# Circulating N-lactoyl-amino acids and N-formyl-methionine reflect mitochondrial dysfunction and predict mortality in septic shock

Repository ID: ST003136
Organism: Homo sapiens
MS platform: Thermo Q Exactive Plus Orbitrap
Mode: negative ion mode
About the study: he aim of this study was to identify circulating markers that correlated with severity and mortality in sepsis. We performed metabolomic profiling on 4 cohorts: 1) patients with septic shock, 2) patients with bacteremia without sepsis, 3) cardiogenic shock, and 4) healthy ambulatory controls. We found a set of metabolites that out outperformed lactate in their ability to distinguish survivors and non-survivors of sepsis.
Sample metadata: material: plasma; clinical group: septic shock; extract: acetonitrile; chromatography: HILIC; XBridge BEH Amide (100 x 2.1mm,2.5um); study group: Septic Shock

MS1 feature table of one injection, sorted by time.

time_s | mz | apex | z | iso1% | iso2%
176 | 230.064 | 1.2e5 | - | - | -
176 | 778.301 | 7.7e4 | - | - | -
176 | 97.030 | 5.5e4 | - | - | -
176 | 132.020 | 5.2e4 | - | - | -
176 | 542.171 | 4.2e4 | - | - | -
176 | 130.011 | 4.1e4 | - | - | -
176 | 184.041 | 3.4e4 | - | - | -
176 | 407.113 | 3.3e4 | - | - | -
177 | 83.025 | 1.0e6 | - | - | -
177 | 133.051 | 6.7e5 | 1 | 8 | 8
177 | 454.172 | 1.9e5 | - | - | -
177 | 771.309 | 7.4e4 | 1 | 53 | -
177 | 257.101 | 5.8e4 | - | - | -
177 | 979.400 | 5.8e4 | - | - | -
177 | 117.046 | 5.2e4 | - | - | -
177 | 312.823 | 4.4e4 | - | - | -
177 | 369.105 | 3.5e4 | - | - | -
178 | 755.313 | 1.0e6 | 1 | 40 | 12
178 | 151.061 | 7.2e5 | 1 | 7 | -
178 | 117.099 | 2.1e5 | - | - | -
178 | 465.144 | 1.9e5 | 1 | 29 | -
178 | 725.278 | 1.6e5 | - | - | -
178 | 309.102 | 1.1e5 | - | - | -
178 | 155.071 | 9.9e4 | - | - | -
178 | 581.241 | 8.5e4 | - | - | -
178 | 446.130 | 6.5e4 | - | - | -
178 | 835.413 | 5.7e4 | - | - | -
178 | 114.936 | 5.7e4 | - | - | -
178 | 147.030 | 5.3e4 | - | - | -
178 | 290.079 | 4.5e4 | - | - | -
178 | 253.072 | 4.0e4 | - | - | -
178 | 100.012 | 3.6e4 | - | - | -
178 | 483.060 | 3.5e4 | - | - | -
178 | 434.143 | 3.5e4 | - | - | -
180 | 556.205 | 1.1e5 | - | - | -
180 | 106.041 | 1.1e5 | - | - | -
180 | 96.960 | 8.1e4 | - | - | -
180 | 91.040 | 6.7e4 | - | - | -
180 | 281.089 | 6.3e4 | - | - | -
180 | 87.020 | 4.5e4 | - | - | -
181 | 284.089 | 9.2e5 | 1 | 13 | -
181 | 777.298 | 2.0e5 | - | - | -
181 | 149.047 | 2.0e5 | - | - | -
181 | 654.252 | 1.5e5 | 1 | 27 | -
181 | 694.263 | 1.3e5 | 1 | 29 | -
181 | 978.398 | 1.1e5 | - | - | -
181 | 769.292 | 7.1e4 | - | - | -
181 | 344.157 | 3.8e4 | - | - | -
181 | 308.071 | 3.8e4 | - | - | -
181 | 179.108 | 3.5e4 | - | - | -
182 | 762.304 | 3.7e5 | - | - | -
182 | 124.002 | 2.3e5 | - | - | -
182 | 341.111 | 1.8e5 | - | - | -
182 | 216.034 | 1.2e5 | - | - | -
182 | 651.253 | 7.8e4 | - | - | -
182 | 368.915 | 6.7e4 | - | - | -
182 | 152.047 | 5.8e4 | - | - | -
182 | 120.057 | 5.5e4 | - | - | -
182 | 793.268 | 4.4e4 | - | - | -
182 | 562.186 | 4.1e4 | - | - | -
182 | 139.051 | 3.5e4 | - | - | -
183 | 551.214 | 1.6e5 | 1 | 33 | -
183 | 177.041 | 1.1e5 | - | - | -
183 | 467.153 | 6.3e4 | - | - | -
183 | 455.176 | 5.1e4 | - | - | -
183 | 369.241 | 4.2e4 | - | - | -
184 | 753.298 | 8.2e5 | 1 | 37 | -
184 | 137.024 | 1.3e5 | - | - | -
184 | 127.001 | 1.1e5 | - | - | -
184 | 109.041 | 1.1e5 | - | - | -
184 | 547.186 | 9.9e4 | - | - | -
184 | 775.280 | 6.9e4 | - | - | -
184 | 473.140 | 6.6e4 | - | - | -
184 | 571.189 | 5.7e4 | - | - | -
184 | 123.056 | 5.0e4 | - | - | -
184 | 234.976 | 4.0e4 | - | - | -
185 | 94.981 | 4.9e5 | - | - | -
185 | 840.251 | 1.5e5 | - | - | -
185 | 561.183 | 1.1e5 | - | - | -
185 | 810.302 | 8.9e4 | - | - | -
185 | 451.080 | 7.0e4 | - | - | -
185 | 336.661 | 4.7e4 | - | - | -
185 | 124.052 | 4.3e4 | - | - | -
187 | 147.066 | 3.7e5 | - | - | -
187 | 135.012 | 1.1e5 | - | - | -
187 | 369.397 | 6.7e4 | - | - | -
187 | 264.130 | 5.7e4 | - | - | -
187 | 862.231 | 4.3e4 | - | - | -
187 | 132.057 | 3.3e4 | - | - | -
188 | 141.092 | 3.1e5 | - | - | -
188 | 75.009 | 1.9e5 | - | - | -
188 | 760.271 | 1.1e5 | - | - | -
188 | 545.188 | 7.0e4 | - | - | -
188 | 186.056 | 6.3e4 | - | - | -
189 | 738.290 | 8.4e5 | - | - | -
189 | 613.225 | 5.9e5 | 1 | 33 | -
189 | 427.114 | 5.2e5 | 1 | 16 | 27
189 | 875.355 | 3.2e5 | 1 | 58 | -
189 | 159.103 | 2.4e5 | - | - | -
189 | 135.066 | 2.0e5 | - | - | -
189 | 441.094 | 1.8e5 | - | - | -
189 | 195.087 | 1.5e5 | - | - | -
189 | 443.109 | 1.1e5 | - | - | -
189 | 443.089 | 9.9e4 | - | - | -
190 | 96.970 | 5.3e5 | - | - | -
190 | 202.072 | 1.2e5 | - | - | -
190 | 303.083 | 9.6e4 | - | - | -
190 | 553.171 | 7.7e4 | - | - | -
191 | 426.085 | 4.4e5 | 1 | 22 | -
191 | 269.151 | 3.7e5 | - | - | -
191 | 504.165 | 3.1e5 | - | - | -
191 | 286.925 | 2.8e5 | - | - | -
191 | 627.205 | 1.2e5 | - | - | -
191 | 153.869 | 9.5e4 | - | - | -
191 | 155.866 | 8.8e4 | - | - | -
191 | 317.066 | 6.7e4 | - | - | -
191 | 306.058 | 6.1e4 | - | - | -
191 | 484.043 | 5.7e4 | - | - | -
193 | 136.892 | 9.1e5 | - | - | -
193 | 737.261 | 5.7e5 | 1 | 29 | -
193 | 410.128 | 4.1e5 | 1 | 22 | -
193 | 135.895 | 3.5e5 | - | - | -
193 | 612.196 | 3.4e5 | 1 | 25 | -
193 | 752.268 | 3.1e5 | 1 | 33 | 29
193 | 288.922 | 3.1e5 | - | - | -
193 | 213.017 | 2.9e5 | - | - | -
193 | 250.949 | 1.6e5 | - | - | -
193 | 132.900 | 1.6e5 | - | - | -
193 | 136.028 | 1.6e5 | - | - | -
193 | 92.026 | 1.6e5 | - | - | -
193 | 149.987 | 1.5e5 | - | - | -
193 | 446.105 | 1.4e5 | - | - | -
193 | 137.892 | 1.2e5 | - | - | -
193 | 252.946 | 1.1e5 | - | - | -
193 | 320.066 | 1.0e5 | - | - | -
193 | 290.919 | 1.0e5 | - | - | -
193 | 257.819 | 8.6e4 | - | - | -
193 | 115.015 | 7.6e4 | - | - | -
193 | 110.025 | 7.3e4 | - | - | -
193 | 192.990 | 5.4e4 | - | - | -
193 | 100.004 | 5.3e4 | - | - | -
194 | 85.005 | 1.0e6 | - | - | -
194 | 144.045 | 4.3e5 | - | - | -
194 | 197.808 | 4.2e5 | - | - | -
194 | 111.020 | 3.6e5 | - | - | -
194 | 195.811 | 3.2e5 | - | - | -
194 | 532.151 | 3.0e5 | 1 | 36 | -
194 | 159.030 | 2.4e5 | - | - | -
194 | 431.122 | 2.4e5 | - | - | -
194 | 246.044 | 2.1e5 | - | - | -
194 | 476.182 | 1.9e5 | 1 | 45 | -
194 | 181.041 | 1.8e5 | - | - | -
194 | 421.128 | 1.8e5 | - | - | -
194 | 219.037 | 1.7e5 | - | - | -
194 | 197.032 | 1.5e5 | - | - | -
194 | 281.115 | 1.5e5 | - | - | -
194 | 398.105 | 1.4e5 | - | - | -
194 | 495.150 | 1.4e5 | - | - | -
194 | 550.184 | 1.3e5 | - | - | -
194 | 280.036 | 1.1e5 | - | - | -
194 | 524.102 | 8.7e4 | - | - | -
194 | 289.003 | 8.7e4 | - | - | -
194 | 423.125 | 7.2e4 | - | - | -
194 | 168.858 | 7.0e4 | - | - | -
194 | 232.983 | 6.8e4 | - | - | -
194 | 514.302 | 6.5e4 | - | - | -
194 | 268.960 | 5.8e4 | - | - | -
194 | 213.041 | 5.2e4 | - | - | -
195 | 410.058 | 5.0e5 | 1 | 20 | 33
195 | 389.138 | 4.1e5 | 1 | 20 | 38
195 | 211.061 | 3.9e5 | - | - | -
195 | 200.031 | 2.6e5 | - | - | -
195 | 245.140 | 2.2e5 | - | - | -
195 | 172.008 | 2.1e5 | - | - | -
195 | 75.009 | 2.0e5 | - | - | -
195 | 275.036 | 1.9e5 | - | - | -
195 | 154.881 | 1.8e5 | - | - | -
195 | 437.159 | 1.8e5 | - | - | -
195 | 221.030 | 1.6e5 | - | - | -
195 | 72.993 | 1.4e5 | - | - | -
195 | 257.151 | 1.4e5 | - | - | -
195 | 271.192 | 1.4e5 | - | - | -
195 | 693.234 | 1.4e5 | - | - | -
195 | 484.283 | 1.3e5 | - | - | -
195 | 309.102 | 1.3e5 | - | - | -
195 | 568.128 | 1.3e5 | - | - | -
195 | 300.068 | 1.3e5 | - | - | -
195 | 214.028 | 1.2e5 | - | - | -
195 | 214.002 | 1.1e5 | - | - | -
195 | 248.096 | 1.1e5 | - | - | -
195 | 236.056 | 1.1e5 | - | - | -
195 | 486.037 | 1.0e5 | - | - | -
195 | 167.837 | 9.8e4 | - | - | -
195 | 315.136 | 9.4e4 | - | - | -
195 | 215.015 | 9.4e4 | - | - | -
195 | 399.130 | 9.0e4 | - | - | -
195 | 123.902 | 9.0e4 | - | - | -
195 | 534.328 | 8.1e4 | - | - | -
195 | 580.313 | 7.9e4 | - | - | -
195 | 142.014 | 6.8e4 | - | - | -
